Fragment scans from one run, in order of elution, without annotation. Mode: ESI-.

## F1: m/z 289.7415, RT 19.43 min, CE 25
ms2 = {162.837: 100, 177.911: 9, 181.895: 2, 221.901: 4, 287.209: 2, 289.741: 3}

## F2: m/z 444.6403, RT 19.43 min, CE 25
ms2 = {111.158: 1, 126.903: 46, 230.895: 2, 444.639: 100}

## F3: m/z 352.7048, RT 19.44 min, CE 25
ms2 = {81.079: 2, 102.947: 2, 126.903: 66, 146.937: 6, 168.053: 2, 205.903: 2, 278.262: 2, 352.705: 100}

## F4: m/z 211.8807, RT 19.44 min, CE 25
ms2 = {126.903: 100, 184.041: 1, 211.881: 21}

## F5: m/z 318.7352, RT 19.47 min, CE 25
ms2 = {126.903: 7, 152.024: 4, 318.735: 100}

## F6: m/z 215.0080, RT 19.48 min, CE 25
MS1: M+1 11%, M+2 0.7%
ms2 = {214.959: 1, 215.008: 100, 215.047: 1, 215.057: 1}

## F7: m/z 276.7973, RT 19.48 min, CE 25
ms2 = {92.926: 1, 126.903: 39, 202.938: 1, 204.939: 1, 276.797: 100}

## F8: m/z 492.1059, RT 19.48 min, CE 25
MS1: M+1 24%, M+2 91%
ms2 = {126.026: 2, 162.840: 2, 170.204: 2, 217.862: 2, 220.851: 21, 456.020: 4, 456.129: 100, 492.106: 40}

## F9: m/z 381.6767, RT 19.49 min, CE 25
ms2 = {126.903: 25, 189.148: 4, 254.743: 6, 254.773: 100, 254.801: 6}

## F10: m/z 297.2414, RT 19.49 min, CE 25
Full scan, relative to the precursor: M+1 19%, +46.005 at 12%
ms2 = {77.889: 2, 92.926: 20, 102.955: 9, 126.904: 2, 228.735: 4, 228.757: 3, 297.241: 100}

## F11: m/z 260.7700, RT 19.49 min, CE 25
ms2 = {125.095: 12, 126.903: 100, 148.983: 3, 187.095: 20, 215.885: 3, 260.770: 75}

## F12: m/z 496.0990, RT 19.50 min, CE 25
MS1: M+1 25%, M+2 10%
ms2 = {126.903: 36, 197.210: 9, 222.848: 23, 458.127: 100, 460.123: 70, 483.876: 12, 496.100: 81}

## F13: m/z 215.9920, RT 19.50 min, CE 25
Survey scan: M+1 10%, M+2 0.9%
ms2 = {125.872: 5, 144.007: 2, 157.861: 5, 172.002: 1, 215.992: 100}

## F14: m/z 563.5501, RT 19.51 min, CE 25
ms2 = {168.041: 60, 243.225: 54, 436.714: 100, 563.548: 93}

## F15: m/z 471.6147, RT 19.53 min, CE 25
ms2 = {82.933: 1, 97.064: 6, 110.929: 2, 123.100: 2, 126.903: 6, 159.065: 3, 215.091: 2, 231.142: 2, 233.102: 4, 255.232: 6, 344.711: 100, 469.924: 2}

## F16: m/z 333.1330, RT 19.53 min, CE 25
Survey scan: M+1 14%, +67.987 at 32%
ms2 = {112.985: 2, 126.903: 4, 265.146: 100, 265.179: 4, 276.976: 2, 279.114: 2}

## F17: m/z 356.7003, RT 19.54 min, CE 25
ms2 = {126.211: 4, 126.903: 75, 148.283: 4, 149.328: 4, 157.535: 4, 168.412: 4, 172.653: 5, 301.538: 5, 310.905: 14, 356.700: 100}

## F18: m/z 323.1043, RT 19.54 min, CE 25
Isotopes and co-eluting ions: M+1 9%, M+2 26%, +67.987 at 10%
ms2 = {102.955: 4, 126.903: 4, 220.984: 3, 263.889: 4, 265.146: 100, 323.105: 9}

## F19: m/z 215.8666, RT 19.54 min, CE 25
ms2 = {125.871: 82, 144.007: 34, 157.861: 100}

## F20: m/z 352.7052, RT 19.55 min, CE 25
ms2 = {126.903: 70, 139.042: 1, 146.937: 3, 158.927: 1, 168.043: 2, 227.869: 3, 227.889: 2, 236.879: 2, 352.705: 100}

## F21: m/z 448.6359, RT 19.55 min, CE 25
ms2 = {97.951: 3, 100.562: 3, 126.903: 60, 128.282: 3, 448.636: 100}

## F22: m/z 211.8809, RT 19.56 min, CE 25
ms2 = {126.903: 100, 161.855: 1, 167.882: 1, 211.881: 21}

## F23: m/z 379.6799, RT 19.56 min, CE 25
ms2 = {79.931: 2, 112.143: 2, 126.903: 7, 156.840: 2, 165.027: 2, 171.111: 2, 252.776: 100, 252.800: 1, 379.680: 3}

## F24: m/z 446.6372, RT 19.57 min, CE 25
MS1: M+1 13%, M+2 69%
ms2 = {76.017: 4, 95.052: 4, 126.903: 100, 162.836: 4, 224.919: 3, 228.909: 6, 228.931: 4, 399.847: 4}

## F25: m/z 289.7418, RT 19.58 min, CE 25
ms2 = {144.887: 2, 162.837: 100, 177.911: 16, 221.901: 7, 289.742: 5}

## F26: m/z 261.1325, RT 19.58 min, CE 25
ms2 = {93.964: 3, 125.095: 23, 126.903: 100, 187.096: 53, 202.937: 4, 226.076: 3, 226.973: 10, 261.132: 25}

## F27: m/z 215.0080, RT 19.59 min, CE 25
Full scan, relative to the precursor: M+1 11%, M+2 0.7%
ms2 = {214.958: 1, 215.008: 100}

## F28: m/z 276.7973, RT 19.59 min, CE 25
ms2 = {92.926: 2, 126.903: 40, 204.938: 1, 208.956: 1, 209.077: 1, 276.797: 100}

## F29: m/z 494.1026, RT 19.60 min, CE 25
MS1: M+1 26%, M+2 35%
ms2 = {89.934: 3, 200.911: 3, 206.945: 3, 220.851: 12, 221.901: 7, 222.849: 15, 231.929: 4, 265.838: 4, 456.128: 41, 458.127: 100, 466.334: 4, 494.103: 69}

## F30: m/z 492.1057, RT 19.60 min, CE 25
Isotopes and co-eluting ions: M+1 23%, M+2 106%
ms2 = {76.091: 3, 144.044: 3, 191.989: 2, 203.084: 3, 220.851: 21, 281.987: 3, 433.406: 3, 456.058: 5, 456.130: 100, 482.890: 3, 492.105: 43}

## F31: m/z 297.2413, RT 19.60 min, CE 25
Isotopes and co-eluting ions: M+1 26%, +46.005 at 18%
ms2 = {76.891: 3, 92.926: 24, 102.955: 13, 216.896: 2, 266.316: 2, 297.241: 100}

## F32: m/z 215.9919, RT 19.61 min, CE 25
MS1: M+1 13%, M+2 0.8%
ms2 = {125.871: 6, 144.007: 2, 157.861: 6, 215.992: 100}

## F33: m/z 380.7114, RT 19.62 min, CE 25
ms2 = {126.209: 2, 126.903: 100, 184.861: 2, 380.712: 53}

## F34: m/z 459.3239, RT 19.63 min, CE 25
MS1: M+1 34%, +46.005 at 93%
ms2 = {110.928: 3, 222.848: 3, 265.145: 10, 287.164: 2, 323.107: 3, 459.324: 100}

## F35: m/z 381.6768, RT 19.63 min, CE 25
ms2 = {86.969: 4, 126.903: 29, 154.051: 4, 254.773: 100, 265.144: 6, 269.755: 5, 345.996: 4}

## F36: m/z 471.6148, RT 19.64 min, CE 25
ms2 = {97.057: 3, 97.064: 10, 110.926: 2, 125.095: 2, 126.903: 4, 159.065: 4, 215.090: 4, 233.101: 3, 255.231: 8, 313.971: 2, 344.711: 100, 394.475: 2, 452.150: 2}

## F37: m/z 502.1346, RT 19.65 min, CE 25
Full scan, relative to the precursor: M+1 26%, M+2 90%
ms2 = {125.924: 3, 126.903: 4, 185.075: 4, 213.786: 3, 220.851: 20, 229.796: 6, 322.910: 4, 448.011: 4, 456.130: 100}

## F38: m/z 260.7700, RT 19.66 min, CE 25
ms2 = {125.095: 7, 126.903: 100, 187.096: 23, 202.938: 3, 260.770: 84}

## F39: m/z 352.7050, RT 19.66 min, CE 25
ms2 = {126.903: 73, 146.937: 3, 168.045: 2, 218.868: 2, 267.142: 2, 343.855: 2, 352.705: 100}

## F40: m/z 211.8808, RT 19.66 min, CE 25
ms2 = {126.903: 100, 129.865: 1, 161.855: 1, 211.881: 22}

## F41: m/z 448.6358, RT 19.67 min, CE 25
ms2 = {126.903: 100, 165.193: 4, 168.048: 5, 229.234: 8}

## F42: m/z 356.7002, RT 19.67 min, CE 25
ms2 = {126.903: 68, 151.846: 3, 222.850: 3, 310.904: 9, 322.951: 4, 356.701: 100}

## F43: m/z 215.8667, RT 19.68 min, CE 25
ms2 = {125.871: 81, 144.007: 29, 157.861: 100}

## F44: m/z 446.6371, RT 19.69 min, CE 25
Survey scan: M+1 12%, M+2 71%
ms2 = {126.903: 100, 162.837: 7, 168.048: 5, 228.993: 8, 247.001: 5, 266.828: 4, 275.964: 4, 363.426: 4, 367.003: 5}

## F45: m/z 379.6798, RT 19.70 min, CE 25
ms2 = {82.890: 4, 110.931: 5, 126.903: 11, 246.910: 4, 252.776: 100}

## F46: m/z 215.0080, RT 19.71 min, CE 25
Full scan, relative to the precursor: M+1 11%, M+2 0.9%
ms2 = {215.008: 100, 215.047: 1, 215.057: 1}

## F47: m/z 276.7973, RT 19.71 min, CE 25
ms2 = {92.926: 1, 126.903: 38, 276.797: 100}

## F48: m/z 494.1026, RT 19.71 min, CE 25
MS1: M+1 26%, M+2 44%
ms2 = {108.079: 4, 168.030: 4, 220.852: 9, 221.060: 4, 221.901: 12, 222.848: 23, 252.772: 4, 353.777: 4, 456.128: 44, 458.127: 100, 458.190: 3, 494.102: 67}

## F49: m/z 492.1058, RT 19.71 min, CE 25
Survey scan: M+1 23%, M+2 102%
ms2 = {75.889: 2, 96.891: 3, 125.131: 3, 202.838: 3, 205.845: 3, 220.852: 20, 456.129: 100, 492.106: 44}

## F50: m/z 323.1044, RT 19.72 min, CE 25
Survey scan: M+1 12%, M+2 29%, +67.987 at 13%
ms2 = {102.955: 3, 109.036: 3, 110.927: 3, 126.903: 6, 168.037: 3, 186.859: 3, 265.146: 100, 323.103: 11}

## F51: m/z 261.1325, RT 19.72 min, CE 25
ms2 = {110.925: 2, 110.933: 2, 125.095: 25, 126.903: 100, 184.816: 2, 187.096: 49, 245.864: 2, 261.132: 27}

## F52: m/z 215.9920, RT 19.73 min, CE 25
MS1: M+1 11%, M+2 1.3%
ms2 = {125.871: 6, 144.007: 2, 157.861: 6, 215.992: 100}

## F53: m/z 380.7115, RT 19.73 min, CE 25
ms2 = {126.903: 100, 380.711: 68}

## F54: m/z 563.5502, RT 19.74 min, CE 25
ms2 = {98.272: 4, 102.176: 3, 122.985: 4, 137.508: 4, 144.690: 4, 166.491: 3, 347.667: 4, 436.646: 100}

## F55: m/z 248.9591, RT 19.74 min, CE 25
ms2 = {99.924: 5, 112.984: 100, 115.919: 4, 126.903: 7, 135.121: 3, 158.938: 3, 206.991: 3, 210.951: 5}

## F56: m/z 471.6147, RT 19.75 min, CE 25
ms2 = {97.064: 8, 113.022: 3, 126.903: 5, 142.093: 2, 159.064: 4, 215.092: 3, 233.101: 4, 255.230: 11, 295.226: 2, 344.711: 100}

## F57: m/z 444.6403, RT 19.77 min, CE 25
ms2 = {84.121: 1, 113.022: 2, 126.903: 100, 227.874: 2, 227.894: 2}

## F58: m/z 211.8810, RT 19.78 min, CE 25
ms2 = {126.903: 100, 129.866: 1, 211.881: 24}

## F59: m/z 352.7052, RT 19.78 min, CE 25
ms2 = {97.987: 2, 113.031: 2, 126.903: 73, 146.937: 6, 218.867: 3, 229.233: 4, 352.705: 100}

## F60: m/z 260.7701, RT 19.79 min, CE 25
ms2 = {82.889: 3, 125.096: 6, 126.903: 100, 187.095: 21, 260.770: 76}

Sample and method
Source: Mus musculus
Mass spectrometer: Thermo Q Exactive Plus Orbitrap
Material: liver
Method: negative mode, reversed phase C18
Time: 16 weeks
Genotype: LBP overexpression knock-in (LBP KI/KI)
Treatment: high-fat diet
Sample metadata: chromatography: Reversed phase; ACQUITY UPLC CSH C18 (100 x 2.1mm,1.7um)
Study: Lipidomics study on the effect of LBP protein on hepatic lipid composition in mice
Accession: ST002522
